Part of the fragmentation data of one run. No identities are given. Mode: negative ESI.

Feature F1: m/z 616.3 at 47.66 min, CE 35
306.0 <1.00>  307.1 <0.07>  254.0 <0.05>  271.9 <0.05>

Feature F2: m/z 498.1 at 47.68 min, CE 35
453.9 <1.00>  308.9 <0.73>  410.0 <0.34>  455.0 <0.25>  310.0 <0.16>  436.0 <0.16>  411.0 <0.08>  311.0 <0.06>  437.0 <0.03>

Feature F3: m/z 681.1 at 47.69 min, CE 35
637.0 <1.00>  638.1 <0.28>  653.3 <0.03>

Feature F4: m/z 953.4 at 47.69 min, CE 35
661.2 <1.00>  703.1 <0.08>  864.8 <0.07>  909.0 <0.05>  643.3 <0.05>  662.2 <0.04>  906.5 <0.03>  933.2 <0.03>  907.2 <0.03>  910.0 <0.03>

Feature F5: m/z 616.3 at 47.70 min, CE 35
305.9 <1.00>  307.0 <0.08>  254.1 <0.05>  272.1 <0.04>

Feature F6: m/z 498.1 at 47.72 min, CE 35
454.0 <1.00>  309.0 <0.81>  410.0 <0.32>  455.0 <0.24>  436.0 <0.19>  310.0 <0.19>  411.0 <0.08>  311.1 <0.07>  437.1 <0.03>

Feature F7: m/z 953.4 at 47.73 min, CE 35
661.2 <1.00>  865.0 <0.09>  703.3 <0.08>  908.8 <0.07>  906.6 <0.06>  934.2 <0.05>  907.4 <0.04>  905.3 <0.04>

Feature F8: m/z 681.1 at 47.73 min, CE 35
637.0 <1.00>  638.0 <0.30>  653.1 <0.08>  635.9 <0.05>  634.8 <0.05>

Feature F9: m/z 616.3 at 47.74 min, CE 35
306.0 <1.00>  307.2 <0.07>  254.0 <0.05>  272.2 <0.04>  288.0 <0.03>

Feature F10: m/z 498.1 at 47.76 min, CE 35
454.0 <1.00>  309.0 <0.69>  410.0 <0.30>  455.0 <0.20>  310.0 <0.18>  436.0 <0.14>  311.0 <0.06>  411.0 <0.06>

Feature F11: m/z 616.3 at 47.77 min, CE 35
306.1 <1.00>  307.1 <0.10>  254.1 <0.05>  272.1 <0.04>

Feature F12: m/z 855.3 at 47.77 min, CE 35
698.0 <1.00>  805.1 <0.47>  837.1 <0.39>  795.1 <0.34>  823.1 <0.30>  763.1 <0.27>  806.1 <0.19>  796.2 <0.16>  699.1 <0.14>  517.1 <0.11>  824.2 <0.11>  764.1 <0.10>  838.1 <0.09>  666.1 <0.07>  779.4 <0.06>  808.3 <0.05>  819.2 <0.04>  485.0 <0.04>

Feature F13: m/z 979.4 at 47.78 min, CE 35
933.2 <1.00>  934.1 <0.03>

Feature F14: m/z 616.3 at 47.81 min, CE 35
306.0 <1.00>  307.1 <0.08>  254.1 <0.05>  272.1 <0.05>  288.0 <0.04>

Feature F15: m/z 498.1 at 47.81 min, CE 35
454.0 <1.00>  309.0 <0.77>  410.0 <0.32>  455.0 <0.24>  310.0 <0.16>  436.0 <0.13>  411.0 <0.11>  311.0 <0.08>  327.0 <0.03>

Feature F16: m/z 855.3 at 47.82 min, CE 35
698.1 <1.00>  823.1 <0.45>  805.0 <0.39>  837.1 <0.36>  795.0 <0.36>  763.1 <0.25>  796.2 <0.18>  806.1 <0.18>  838.0 <0.17>  779.0 <0.15>  699.2 <0.15>  764.1 <0.13>  517.0 <0.12>  809.1 <0.10>  485.2 <0.09>  666.2 <0.09>  824.2 <0.08>  808.3 <0.07>

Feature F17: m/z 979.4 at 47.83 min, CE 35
933.2 <1.00>  932.6 <0.13>  934.1 <0.06>

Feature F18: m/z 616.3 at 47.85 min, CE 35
306.1 <1.00>  307.2 <0.11>  288.0 <0.06>  272.0 <0.06>  569.0 <0.04>  254.1 <0.04>

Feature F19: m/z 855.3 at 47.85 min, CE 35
698.0 <1.00>  794.9 <0.50>  837.0 <0.46>  805.2 <0.36>  823.2 <0.27>  763.1 <0.26>  837.9 <0.24>  806.2 <0.22>  808.9 <0.20>  764.2 <0.13>  699.1 <0.12>  822.3 <0.11>  824.2 <0.11>  831.9 <0.09>  811.1 <0.09>  517.2 <0.08>  518.4 <0.07>  807.9 <0.06>

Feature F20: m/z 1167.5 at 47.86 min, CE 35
1005.9 <1.00>  945.4 <0.41>  1121.1 <0.33>  1123.1 <0.29>  946.6 <0.18>  1119.2 <0.16>  1006.8 <0.15>  1122.2 <0.13>  1045.2 <0.12>  1148.2 <0.08>  1120.4 <0.08>  1133.8 <0.07>  1095.9 <0.07>  905.9 <0.07>  1150.3 <0.07>  990.0 <0.06>  1145.8 <0.06>  1046.2 <0.06>

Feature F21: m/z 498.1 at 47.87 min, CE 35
453.9 <1.00>  309.0 <0.68>  410.0 <0.33>  455.0 <0.18>  435.9 <0.12>  310.0 <0.12>  310.9 <0.05>  411.2 <0.05>  437.0 <0.05>  451.5 <0.04>  350.7 <0.04>  452.1 <0.03>  478.4 <0.03>

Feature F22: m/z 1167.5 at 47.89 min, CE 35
1005.8 <1.00>  1121.2 <0.46>  945.4 <0.39>  1122.3 <0.19>  1006.8 <0.16>  1133.6 <0.16>  946.4 <0.15>  1089.2 <0.14>  1120.1 <0.13>  1118.8 <0.13>  1142.5 <0.11>  905.9 <0.09>  1045.5 <0.08>  1123.5 <0.07>  947.4 <0.07>  1007.9 <0.06>  1044.5 <0.06>  434.9 <0.05>

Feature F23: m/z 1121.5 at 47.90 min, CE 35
959.3 <1.00>  989.2 <0.53>  960.3 <0.33>  827.2 <0.27>  990.3 <0.19>  665.2 <0.18>  761.1 <0.09>  828.3 <0.07>  666.2 <0.05>

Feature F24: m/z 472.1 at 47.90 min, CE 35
351.1 <1.00>  271.0 <0.23>  352.1 <0.16>

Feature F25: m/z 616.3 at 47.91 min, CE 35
306.0 <1.00>  272.0 <0.11>  307.0 <0.10>  571.2 <0.08>  254.0 <0.07>  569.1 <0.04>  614.2 <0.04>  593.9 <0.04>  288.0 <0.04>  548.7 <0.04>  568.2 <0.03>  453.0 <0.03>  343.1 <0.03>

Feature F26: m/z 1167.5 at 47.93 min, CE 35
1005.8 <1.00>  1121.3 <0.27>  1123.4 <0.13>  1122.5 <0.10>  1006.7 <0.10>  1147.0 <0.10>  946.5 <0.08>  1119.2 <0.08>  1143.5 <0.07>  1120.1 <0.07>  945.3 <0.06>  970.4 <0.05>  1127.0 <0.05>  1047.6 <0.05>  1124.2 <0.05>  1118.4 <0.04>  1107.0 <0.04>  1007.8 <0.03>

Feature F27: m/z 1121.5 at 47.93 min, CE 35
959.2 <1.00>  989.2 <0.66>  960.4 <0.45>  827.2 <0.32>  990.4 <0.24>  665.2 <0.19>  761.1 <0.13>  828.2 <0.09>  666.3 <0.08>  762.2 <0.05>  773.3 <0.04>  911.8 <0.04>  1072.7 <0.03>

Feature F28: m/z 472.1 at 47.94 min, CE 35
351.1 <1.00>  271.0 <0.16>  352.1 <0.13>

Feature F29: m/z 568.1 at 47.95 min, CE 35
347.8 <1.00>  206.9 <0.26>  304.1 <0.16>  520.3 <0.12>  500.8 <0.07>  506.3 <0.07>  500.1 <0.07>  521.8 <0.06>  521.0 <0.06>  545.2 <0.06>  523.2 <0.06>  416.7 <0.05>  509.1 <0.05>  432.7 <0.05>  348.7 <0.05>  544.5 <0.04>  482.2 <0.03>

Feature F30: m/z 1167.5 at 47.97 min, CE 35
1005.9 <1.00>  1121.5 <0.31>  1006.9 <0.26>  1119.2 <0.16>  945.4 <0.15>  1122.5 <0.14>  1147.2 <0.11>  1120.2 <0.11>  1045.2 <0.09>  1123.3 <0.09>  906.0 <0.07>  1148.3 <0.06>  1149.8 <0.06>  893.3 <0.05>  1028.6 <0.05>  1043.6 <0.04>  1134.4 <0.04>  1090.7 <0.04>

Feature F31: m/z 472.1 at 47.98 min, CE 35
351.1 <1.00>  271.1 <0.15>  352.1 <0.15>

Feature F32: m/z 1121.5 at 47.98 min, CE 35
959.2 <1.00>  989.2 <0.67>  960.4 <0.43>  827.2 <0.27>  990.4 <0.24>  665.2 <0.23>  761.0 <0.12>  828.2 <0.10>  1031.3 <0.10>  666.1 <0.05>  911.9 <0.05>  1077.2 <0.04>  762.1 <0.03>  1032.3 <0.03>

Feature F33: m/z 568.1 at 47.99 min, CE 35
348.0 <1.00>  207.1 <0.20>  304.1 <0.11>  520.3 <0.09>  522.0 <0.08>  500.6 <0.07>  347.4 <0.07>  544.5 <0.07>  371.3 <0.04>  525.1 <0.04>  523.1 <0.04>  498.7 <0.04>  415.9 <0.04>  521.1 <0.03>  359.2 <0.03>

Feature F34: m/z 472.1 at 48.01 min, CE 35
351.0 <1.00>  352.1 <0.17>  271.0 <0.14>

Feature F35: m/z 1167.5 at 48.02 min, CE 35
1005.8 <1.00>  1121.3 <0.48>  1122.2 <0.19>  1006.9 <0.17>  1037.3 <0.10>  1123.7 <0.09>  1135.5 <0.08>  1123.0 <0.08>  905.8 <0.07>  1119.1 <0.06>  1088.8 <0.06>  858.3 <0.06>  903.2 <0.05>  784.0 <0.05>  1125.7 <0.05>  1029.5 <0.05>  1118.3 <0.05>  1106.2 <0.05>

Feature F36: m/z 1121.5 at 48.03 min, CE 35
959.3 <1.00>  989.2 <0.64>  960.4 <0.53>  827.2 <0.38>  1031.4 <0.37>  990.3 <0.31>  665.2 <0.20>  761.0 <0.16>  828.3 <0.13>  1032.4 <0.13>  911.9 <0.12>  1075.3 <0.10>  1077.3 <0.07>  666.4 <0.05>  1030.7 <0.05>  773.2 <0.05>  762.2 <0.04>  1060.4 <0.04>

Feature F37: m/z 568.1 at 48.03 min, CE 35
347.8 <1.00>  207.0 <0.27>  304.0 <0.09>  521.0 <0.09>  520.2 <0.08>  521.7 <0.06>  500.6 <0.05>  484.3 <0.04>  506.3 <0.03>  508.8 <0.03>

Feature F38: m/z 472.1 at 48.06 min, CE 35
351.0 <1.00>  352.2 <0.17>  270.9 <0.12>

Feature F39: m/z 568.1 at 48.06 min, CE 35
347.8 <1.00>  207.0 <0.15>  304.1 <0.13>  500.9 <0.10>  522.0 <0.09>  521.1 <0.08>  520.2 <0.07>  544.6 <0.06>  523.1 <0.05>  219.0 <0.04>  510.6 <0.03>  498.7 <0.03>  508.9 <0.03>

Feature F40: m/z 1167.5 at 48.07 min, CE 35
1005.9 <1.00>  1121.3 <0.38>  1006.8 <0.24>  1122.4 <0.22>  1119.2 <0.19>  1120.4 <0.14>  905.8 <0.08>  1123.3 <0.08>  1037.2 <0.06>  1045.2 <0.06>  1107.2 <0.05>  1027.4 <0.05>  1102.0 <0.05>  1143.7 <0.05>  1079.3 <0.05>  1065.0 <0.05>  1073.3 <0.04>  945.1 <0.04>

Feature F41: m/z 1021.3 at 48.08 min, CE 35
749.1 <1.00>  750.2 <0.28>  647.2 <0.27>  975.3 <0.25>  747.1 <0.21>  605.1 <0.21>  748.4 <0.16>  730.9 <0.15>  629.1 <0.13>  587.2 <0.11>  974.6 <0.11>  648.3 <0.09>  977.2 <0.09>  733.1 <0.09>  631.1 <0.08>  732.1 <0.08>  976.2 <0.06>  630.2 <0.05>

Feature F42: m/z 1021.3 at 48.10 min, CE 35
749.1 <1.00>  647.0 <0.46>  605.1 <0.28>  750.1 <0.26>  747.0 <0.16>  975.2 <0.15>  733.1 <0.14>  587.1 <0.13>  748.2 <0.12>  629.0 <0.11>  731.1 <0.10>  648.2 <0.09>  976.5 <0.07>  606.2 <0.06>  631.2 <0.04>  977.3 <0.04>  729.0 <0.04>  975.8 <0.03>

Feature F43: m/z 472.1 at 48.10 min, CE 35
351.1 <1.00>  352.1 <0.16>  457.1 <0.07>  271.0 <0.07>

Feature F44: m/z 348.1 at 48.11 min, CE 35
207.0 <1.00>  304.1 <0.95>  290.8 <0.26>  305.1 <0.19>  208.0 <0.12>

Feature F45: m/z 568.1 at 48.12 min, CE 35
347.8 <1.00>  207.0 <0.20>  304.2 <0.20>  521.0 <0.06>  521.9 <0.06>  524.7 <0.05>  371.4 <0.05>  522.9 <0.04>  500.8 <0.04>  520.3 <0.04>  500.0 <0.04>  545.0 <0.03>

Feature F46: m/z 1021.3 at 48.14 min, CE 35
749.1 <1.00>  647.1 <0.28>  605.0 <0.25>  750.1 <0.23>  731.1 <0.13>  747.1 <0.10>  587.1 <0.09>  629.0 <0.08>  648.0 <0.08>  733.2 <0.07>  975.4 <0.07>  631.1 <0.06>  976.2 <0.05>  977.3 <0.05>  606.0 <0.04>  329.1 <0.03>  644.9 <0.03>  689.1 <0.03>

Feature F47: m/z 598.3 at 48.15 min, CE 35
272.1 <1.00>  580.1 <0.67>  254.1 <0.59>  469.1 <0.30>  550.9 <0.25>  528.8 <0.22>  551.8 <0.22>  460.8 <0.18>  271.1 <0.13>  530.9 <0.13>  462.5 <0.12>  581.1 <0.10>  210.1 <0.10>  555.2 <0.07>  553.0 <0.06>  463.1 <0.06>  420.8 <0.05>  422.3 <0.04>

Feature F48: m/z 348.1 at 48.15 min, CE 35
304.0 <1.00>  207.0 <0.90>  290.9 <0.24>  305.0 <0.16>  208.0 <0.10>

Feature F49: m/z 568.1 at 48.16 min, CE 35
347.8 <1.00>  207.0 <0.20>  304.1 <0.18>  521.7 <0.12>  545.5 <0.08>  271.0 <0.06>  484.3 <0.05>  349.1 <0.05>  522.7 <0.04>  348.5 <0.04>  218.9 <0.04>  509.0 <0.04>  520.9 <0.04>  500.9 <0.04>  509.9 <0.03>  524.9 <0.03>

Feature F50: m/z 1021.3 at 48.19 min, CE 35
749.1 <1.00>  647.1 <0.42>  750.2 <0.28>  605.1 <0.23>  733.2 <0.10>  648.1 <0.09>  731.1 <0.09>  975.2 <0.07>  587.1 <0.07>  631.0 <0.06>  629.1 <0.06>  747.2 <0.05>  732.5 <0.05>  977.4 <0.04>  613.0 <0.03>  606.1 <0.03>  588.1 <0.03>  713.2 <0.03>

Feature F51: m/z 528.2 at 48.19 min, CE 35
450.1 <1.00>  407.1 <0.60>  451.2 <0.23>  339.0 <0.17>  408.2 <0.16>  483.9 <0.14>  466.1 <0.12>  441.0 <0.11>  409.1 <0.11>  461.0 <0.11>  468.8 <0.09>  410.2 <0.06>  510.0 <0.06>  271.1 <0.06>  485.0 <0.05>  482.7 <0.05>  439.8 <0.04>  470.9 <0.04>

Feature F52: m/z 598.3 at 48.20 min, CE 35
272.1 <1.00>  580.1 <0.78>  254.0 <0.60>  551.0 <0.52>  469.2 <0.50>  530.7 <0.20>  551.9 <0.19>  462.8 <0.17>  581.1 <0.17>  271.1 <0.14>  273.2 <0.13>  528.7 <0.12>  553.1 <0.12>  460.5 <0.10>  210.1 <0.10>  529.7 <0.08>  179.0 <0.08>  536.3 <0.07>

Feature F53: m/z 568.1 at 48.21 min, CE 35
347.8 <1.00>  207.0 <0.18>  304.1 <0.15>  520.8 <0.10>  522.9 <0.07>  521.6 <0.05>  218.8 <0.05>  499.7 <0.04>  498.7 <0.04>  500.7 <0.04>  546.3 <0.04>  544.7 <0.04>  407.0 <0.03>  510.8 <0.03>

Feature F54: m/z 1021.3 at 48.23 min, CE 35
749.0 <1.00>  647.1 <0.42>  750.2 <0.34>  605.2 <0.17>  648.2 <0.13>  587.2 <0.11>  733.3 <0.10>  731.1 <0.09>  732.5 <0.08>  631.0 <0.07>  629.3 <0.06>  606.3 <0.05>  974.4 <0.05>  975.3 <0.05>  976.4 <0.04>  747.1 <0.03>  460.9 <0.03>  1002.5 <0.03>

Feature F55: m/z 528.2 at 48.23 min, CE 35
450.1 <1.00>  407.0 <0.56>  451.1 <0.28>  409.1 <0.16>  460.8 <0.14>  408.2 <0.13>  466.0 <0.13>  484.0 <0.12>  468.7 <0.12>  339.1 <0.09>  441.0 <0.08>  510.2 <0.06>  271.1 <0.05>  470.7 <0.04>  410.2 <0.04>  442.2 <0.03>  440.1 <0.03>

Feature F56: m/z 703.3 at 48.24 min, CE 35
497.1 <1.00>  658.8 <0.23>  267.2 <0.15>  599.0 <0.12>  657.9 <0.11>  541.1 <0.06>  460.9 <0.06>  498.2 <0.06>  656.7 <0.06>  655.8 <0.05>  659.9 <0.05>  680.3 <0.04>  685.2 <0.04>  600.4 <0.04>  634.0 <0.04>  644.7 <0.04>  455.3 <0.03>  542.2 <0.03>

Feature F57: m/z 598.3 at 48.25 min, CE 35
272.1 <1.00>  580.1 <0.79>  551.0 <0.71>  254.0 <0.54>  469.2 <0.45>  581.1 <0.40>  462.8 <0.37>  271.0 <0.35>  528.8 <0.35>  551.9 <0.25>  460.6 <0.23>  550.3 <0.23>  536.3 <0.19>  553.1 <0.18>  273.1 <0.17>  579.0 <0.17>  537.1 <0.15>  477.2 <0.12>

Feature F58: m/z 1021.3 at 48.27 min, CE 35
749.0 <1.00>  647.1 <0.25>  750.2 <0.18>  605.1 <0.17>  587.1 <0.10>  731.0 <0.09>  733.1 <0.08>  629.1 <0.08>  648.2 <0.07>  973.2 <0.07>  975.1 <0.06>  732.0 <0.06>  631.1 <0.06>  977.2 <0.06>  713.2 <0.05>  747.1 <0.04>  606.0 <0.04>  976.0 <0.03>

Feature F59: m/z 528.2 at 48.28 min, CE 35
450.0 <1.00>  407.1 <0.54>  451.1 <0.26>  468.8 <0.18>  461.0 <0.18>  408.1 <0.16>  409.2 <0.13>  484.0 <0.11>  441.1 <0.11>  470.8 <0.08>  466.1 <0.07>  339.0 <0.07>  271.1 <0.06>  410.2 <0.04>  460.3 <0.04>  485.2 <0.04>

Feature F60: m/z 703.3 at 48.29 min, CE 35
497.0 <1.00>  658.7 <0.31>  599.4 <0.15>  267.2 <0.13>  541.1 <0.10>  656.8 <0.09>  460.9 <0.07>  600.3 <0.07>  455.1 <0.06>  655.6 <0.06>  598.8 <0.05>  268.2 <0.05>  633.8 <0.05>  660.0 <0.04>  498.0 <0.04>  634.8 <0.04>  644.9 <0.04>  568.6 <0.03>

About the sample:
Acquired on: Thermo Scientific LTQ FT
